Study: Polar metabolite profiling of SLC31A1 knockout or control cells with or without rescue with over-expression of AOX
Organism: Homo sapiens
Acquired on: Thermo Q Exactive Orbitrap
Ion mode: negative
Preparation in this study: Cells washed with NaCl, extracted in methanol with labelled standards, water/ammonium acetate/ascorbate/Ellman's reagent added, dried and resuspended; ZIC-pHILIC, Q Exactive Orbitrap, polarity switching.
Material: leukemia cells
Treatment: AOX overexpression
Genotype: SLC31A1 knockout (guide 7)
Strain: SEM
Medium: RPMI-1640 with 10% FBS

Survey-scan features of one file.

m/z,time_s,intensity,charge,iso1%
497.093,145,1.5e5,1,29
167.046,145,1.3e5,-,-
122.044,145,1.1e5,-,-
185.119,145,8.2e4,-,-
469.957,145,7.6e4,-,-
362.046,145,6.6e4,-,-
135.062,147,3.5e5,-,-
135.098,147,1.6e5,-,-
347.018,147,9.8e4,-,-
180.999,147,7.7e4,-,-
237.089,147,6.8e4,-,-
396.034,148,7.7e4,-,-
261.937,148,6.8e5,-,-
147.057,148,5.3e5,-,-
148.988,148,3.6e5,-,-
135.051,148,3.3e5,-,-
128.009,148,2.0e5,-,-
123.010,148,1.7e5,-,-
166.015,148,1.2e5,-,-
145.051,148,1.2e5,-,-
419.004,148,9.8e4,1,13
179.059,148,8.9e4,-,-
226.036,148,6.7e4,-,-
126.012,150,5.6e5,-,-
192.067,150,1.8e5,-,-
150.044,150,1.6e5,-,-
413.943,150,1.2e5,1,9
348.978,150,9.7e4,-,-
117.046,150,9.7e4,-,-
223.980,150,8.5e4,-,-
139.051,150,8.3e4,-,-
116.014,150,8.3e4,-,-
429.023,150,7.5e4,-,-
135.046,150,7.2e4,-,-
722.517,150,7.1e4,-,-
604.047,150,6.7e4,-,-
209.003,151,1.3e5,-,-
260.050,151,8.7e4,-,-
95.025,151,8.0e4,-,-
113.024,153,4.2e5,-,-
150.039,153,1.0e5,-,-
150.998,153,9.6e4,-,-
169.087,153,9.3e4,-,-
173.002,153,9.3e4,-,-
167.083,153,9.1e4,-,-
229.024,153,8.8e4,-,-
163.052,154,4.4e5,-,-
151.998,154,2.7e5,-,-
180.996,154,2.7e5,-,-
468.954,154,2.6e5,-,-
334.018,154,2.0e5,-,-
247.073,154,1.8e5,-,-
259.034,154,1.7e5,-,-
149.043,154,1.7e5,-,-
588.052,154,1.4e5,-,-
649.989,154,1.0e5,-,-
191.047,154,1.0e5,-,-
112.040,154,1.0e5,-,-
119.025,154,9.4e4,-,-
147.067,154,8.9e4,-,-
194.006,154,8.6e4,-,-
290.061,154,7.5e4,-,-
370.974,154,6.8e4,-,-
349.009,155,1.8e5,-,-
242.013,156,6.8e5,1,20
193.062,156,3.5e5,-,-
847.008,156,2.8e5,1,30
454.969,156,2.7e5,-,-
449.971,156,2.0e5,-,-
347.035,156,1.6e5,-,-
174.997,156,1.5e5,-,-
130.017,156,1.4e5,-,-
204.052,156,1.1e5,-,-
180.013,156,1.0e5,-,-
276.988,156,1.0e5,-,-
668.970,156,9.5e4,-,-
121.998,156,9.4e4,-,-
193.017,156,9.4e4,-,-
742.543,156,9.1e4,-,-
172.958,156,8.8e4,-,-
442.933,156,7.8e4,-,-
163.077,156,7.6e4,-,-
312.172,156,6.9e4,-,-
262.941,156,6.8e4,-,-
506.979,156,6.7e4,-,-
407.002,157,2.4e5,-,-
123.011,157,2.0e5,-,-
178.930,157,1.8e5,-,-
382.006,157,1.8e5,-,-
284.268,157,1.7e5,-,-
310.003,157,1.5e5,-,-
173.018,157,1.2e5,-,-
224.987,157,9.8e4,-,-
335.009,157,9.7e4,-,-
233.155,157,8.0e4,-,-
257.981,157,7.7e4,-,-
178.984,159,5.3e5,-,-
223.980,159,1.1e5,-,-
185.082,159,9.2e4,-,-
135.098,159,8.5e4,-,-
122.003,160,7.8e5,-,-
647.992,160,7.4e5,-,-
101.061,160,5.4e5,-,-
83.014,160,5.2e5,-,-
397.948,160,3.5e5,-,-
190.055,160,2.8e5,-,-
166.985,160,1.9e5,-,-
148.947,160,1.7e5,-,-
221.022,160,1.7e5,-,-
734.010,160,1.1e5,-,-
102.002,160,1.1e5,-,-
120.995,160,1.1e5,-,-
192.013,160,1.1e5,-,-
212.003,160,1.1e5,-,-
163.985,160,1.0e5,-,-
822.586,160,9.0e4,-,-
249.150,160,7.1e4,-,-
339.030,161,4.0e5,1,18
408.981,161,1.5e5,-,-
222.972,161,1.0e5,-,-
195.004,162,7.9e5,-,-
133.995,162,3.8e5,-,-
137.036,162,3.0e5,-,-
533.992,162,2.9e5,1,26
124.003,162,2.3e5,-,-
425.996,162,2.1e5,-,-
84.009,162,1.7e5,-,-
522.083,162,1.5e5,-,-
792.546,162,1.2e5,-,-
191.047,162,1.1e5,-,-
194.007,162,1.1e5,-,-
96.009,162,1.1e5,-,-
187.098,162,8.7e4,-,-
147.987,162,8.0e4,-,-
751.555,162,7.9e4,-,-
224.003,162,7.6e4,-,-
563.021,163,1.6e5,-,-
148.988,163,3.6e5,-,-
253.047,163,2.3e5,-,-
118.030,163,1.9e5,-,-
176.029,163,1.4e5,-,-
240.052,163,1.3e5,-,-
415.008,163,9.0e4,1,14
157.051,163,7.1e4,-,-
121.030,165,1.0e6,1,11
87.009,165,4.7e5,-,-
178.985,165,4.6e5,-,-
178.999,165,4.0e5,-,-
144.030,165,2.7e5,-,-
72.009,165,1.1e5,-,-
185.155,165,9.6e4,-,-
131.035,165,9.4e4,-,-
152.035,165,9.1e4,-,-
145.051,165,7.9e4,-,-
154.088,165,7.4e4,-,-
353.050,166,2.1e5,1,24
225.041,166,8.1e4,-,-
99.045,166,7.8e4,-,-
552.093,166,6.9e4,-,-
179.000,168,4.0e5,-,-
149.000,168,3.6e5,-,-
179.056,168,2.3e5,-,-
399.058,168,9.0e4,-,-
789.554,168,8.5e4,-,-
224.003,168,7.6e4,-,-
121.030,169,9.9e5,-,-
179.989,169,3.9e5,-,-
179.003,169,1.7e5,-,-
89.027,169,1.1e5,-,-
136.041,169,1.1e5,-,-
139.051,169,9.6e4,-,-
491.884,169,9.3e4,-,-
251.013,169,6.9e4,-,-
254.067,169,6.7e4,-,-
262.974,169,6.6e4,-,-
209.057,171,4.8e5,-,-
213.982,171,1.0e5,-,-
333.092,171,9.4e4,-,-
173.018,171,8.1e4,-,-
392.056,171,6.9e4,-,-
366.971,172,3.6e5,-,-
257.031,172,4.5e5,-,-
178.986,172,3.7e5,-,-
378.988,172,2.4e5,-,-
146.025,172,1.0e5,-,-
254.051,172,7.7e4,-,-
114.020,172,7.6e4,-,-
413.961,172,7.3e4,-,-
490.882,174,4.4e5,-,-
335.018,174,2.0e5,-,-
149.042,174,1.8e5,-,-
73.029,174,1.2e5,-,-
492.878,174,1.1e5,-,-
456.972,174,1.0e5,-,-
213.041,174,8.7e4,-,-
142.051,174,8.7e4,-,-
150.044,174,7.7e4,-,-
250.018,174,6.7e4,-,-
290.979,175,3.0e5,-,-
480.891,175,7.7e4,-,-
100.040,175,1.4e6,-,-
319.970,175,1.4e6,1,15
178.984,175,4.1e5,-,-
382.974,175,3.8e5,-,-
149.000,175,3.2e5,-,-
392.987,175,2.5e5,-,-
149.072,175,1.4e5,-,-
198.041,175,1.2e5,-,-
436.046,175,1.2e5,-,-
99.045,175,1.0e5,-,-
223.073,175,1.0e5,-,-
287.998,175,7.6e4,-,-
349.978,175,7.3e4,-,-
167.994,177,6.5e5,-,-
166.999,177,5.2e5,-,-
116.035,177,4.2e5,-,-
179.046,177,2.0e5,-,-
204.981,177,1.3e5,-,-
143.035,177,1.0e5,-,-
212.057,177,1.0e5,-,-
287.041,177,9.9e4,1,17
180.013,177,7.0e4,-,-
124.992,178,1.4e6,-,-
128.035,178,5.2e5,-,-
148.989,178,3.2e5,-,-
149.991,178,2.2e5,-,-
178.927,178,1.9e5,-,-
274.057,178,1.8e5,-,-
148.945,178,1.6e5,-,-
238.072,178,1.2e5,-,-
131.035,178,1.2e5,-,-
112.999,178,8.3e4,-,-
268.073,178,7.1e4,-,-
186.005,180,1.3e5,-,-
129.031,180,1.2e5,-,-
192.049,180,1.2e5,-,-
185.155,180,1.0e5,-,-
303.064,180,9.6e4,-,-
393.023,180,8.7e4,-,-
96.999,180,8.5e4,-,-
396.999,181,7.1e5,-,-
461.908,181,4.1e5,-,-
184.952,181,1.9e5,-,-
152.982,181,1.7e5,-,-
177.997,181,1.3e5,-,-
194.007,181,1.3e5,-,-
132.930,181,9.2e4,-,-
325.020,182,1.0e5,-,-
672.911,182,8.4e4,-,-
458.976,182,6.9e4,-,-
89.024,183,9.5e5,-,-
117.019,183,8.0e5,-,-
122.995,183,6.6e5,-,-
169.015,183,4.0e5,-,-
260.923,183,3.7e5,-,-
149.000,183,3.6e5,-,-
257.050,183,3.4e5,1,17
153.988,183,2.6e5,-,-
148.024,183,2.4e5,-,-
94.996,183,1.9e5,-,-
157.963,183,1.9e5,-,-
106.996,183,1.6e5,-,-
145.051,183,1.4e5,-,-
341.100,183,1.3e5,-,-
164.036,183,1.1e5,-,-
121.998,183,9.1e4,-,-
281.078,183,8.3e4,-,-
368.974,183,7.9e4,-,-
448.922,184,1.8e5,1,32
274.984,184,1.0e6,-,-
135.030,184,9.3e5,-,-
80.965,184,6.2e5,-,-
161.009,184,4.6e5,-,-
98.025,184,3.4e5,-,-
117.056,184,1.3e5,-,-
184.893,184,1.1e5,-,-
301.995,184,1.0e5,-,-
307.962,184,9.7e4,-,-
876.871,186,3.7e5,-,-
184.969,186,3.5e5,-,-
886.860,186,2.5e5,-,-
552.935,186,2.0e5,-,-
182.046,186,1.5e5,-,-
159.066,186,1.1e5,-,-
230.986,186,1.0e5,-,-
404.931,186,9.9e4,-,-
238.072,186,9.8e4,-,-
126.020,186,9.7e4,-,-
229.036,186,7.9e4,-,-
427.879,187,1.0e5,-,-
428.874,187,8.9e4,-,-
152.972,187,1.1e6,-,-
151.964,187,7.2e5,-,-
855.892,187,4.3e5,-,-
165.997,187,4.0e5,-,-
448.920,187,2.5e5,-,-
130.931,187,2.2e5,-,-
857.888,187,1.9e5,-,-
115.040,187,1.8e5,-,-
212.057,187,1.3e5,-,-
256.066,187,8.1e4,-,-
154.015,189,5.1e5,-,-
216.933,189,3.4e5,-,-
133.051,189,2.5e5,-,-
171.030,189,2.3e5,-,-
370.036,189,1.8e5,-,-
299.042,189,9.3e4,-,-
854.889,190,1.4e6,-,-
136.994,190,1.1e6,-,-
106.736,190,2.7e5,-,-
113.960,190,2.6e5,-,-
269.031,190,2.5e5,-,-
127.976,190,2.3e5,-,-
322.981,190,2.2e5,-,-
122.025,190,1.8e5,-,-
83.991,190,1.5e5,-,-
294.961,191,1.4e6,1,13
340.954,191,9.4e5,1,18
123.009,191,8.8e5,-,-
230.947,191,8.4e5,-,-
856.886,191,7.3e5,-,-
94.996,191,4.6e5,-,-
165.993,191,3.5e5,-,-
155.976,191,3.1e5,-,-
426.705,191,3.0e5,-,-
167.959,191,2.5e5,-,-
99.056,191,2.3e5,-,-
151.994,191,2.2e5,-,-
135.002,191,2.2e5,-,-
127.968,191,2.0e5,-,-
109.987,191,1.8e5,-,-
184.895,191,1.5e5,-,-
148.946,191,1.5e5,-,-
150.998,191,1.3e5,-,-
228.052,191,1.3e5,-,-
430.931,193,9.6e5,-,-
427.170,193,2.6e5,-,-
414.920,193,2.0e5,-,-
364.990,193,1.7e5,-,-
156.966,193,7.0e5,-,-
122.995,193,6.4e5,-,-
237.052,193,6.3e5,-,-
153.007,193,5.0e5,-,-
211.073,193,3.2e5,-,-
178.929,193,1.8e5,-,-
335.947,193,1.4e5,-,-
258.062,193,1.2e5,-,-
293.968,194,1.2e6,-,-
106.996,194,7.6e5,-,-
114.968,194,6.3e5,-,-
139.964,194,5.2e5,-,-
520.964,194,4.4e5,-,-
152.939,194,1.9e5,-,-
87.009,196,5.7e5,-,-
153.989,196,4.9e5,-,-
141.955,196,3.3e5,-,-
291.950,196,3.1e5,-,-
87.045,196,3.0e5,-,-
462.902,196,1.9e5,-,-
258.004,197,6.4e5,-,-
395.051,197,3.7e5,-,-
290.957,197,3.4e5,-,-
123.009,197,9.3e5,-,-
73.030,197,8.5e5,-,-
106.996,199,8.9e5,-,-
136.004,199,5.7e5,-,-
384.944,199,5.3e5,-,-
383.951,199,4.8e5,-,-
231.955,199,3.2e5,-,-
130.023,200,1.0e6,-,-
255.063,200,8.6e5,-,-
120.009,200,6.1e5,-,-
212.965,200,5.0e5,-,-
353.975,200,3.8e5,-,-
275.013,201,3.1e5,-,-
151.994,202,5.0e5,-,-
823.918,203,1.4e6,-,-
87.996,203,7.1e5,-,-
138.968,206,1.4e6,-,-
155.963,206,6.4e5,-,-
416.948,206,5.7e5,-,-
80.965,208,9.1e5,-,-
139.023,208,7.3e5,-,-
76.748,208,4.9e5,-,-
175.486,209,1.4e6,-,-
108.004,209,1.3e6,-,-
181.992,209,1.1e6,-,-
167.989,209,8.8e5,-,-
306.957,210,1.1e6,-,-
197.977,211,1.4e6,-,-
184.023,212,1.4e6,-,-
230.995,212,1.0e6,-,-
309.993,212,9.0e5,-,-
459.912,212,7.0e5,-,-
78.906,212,5.7e5,-,-
165.067,213,1.1e6,-,-
339.961,213,9.9e5,-,-
233.977,213,7.8e5,-,-
228.997,213,6.3e5,-,-
201.002,215,1.4e6,-,-
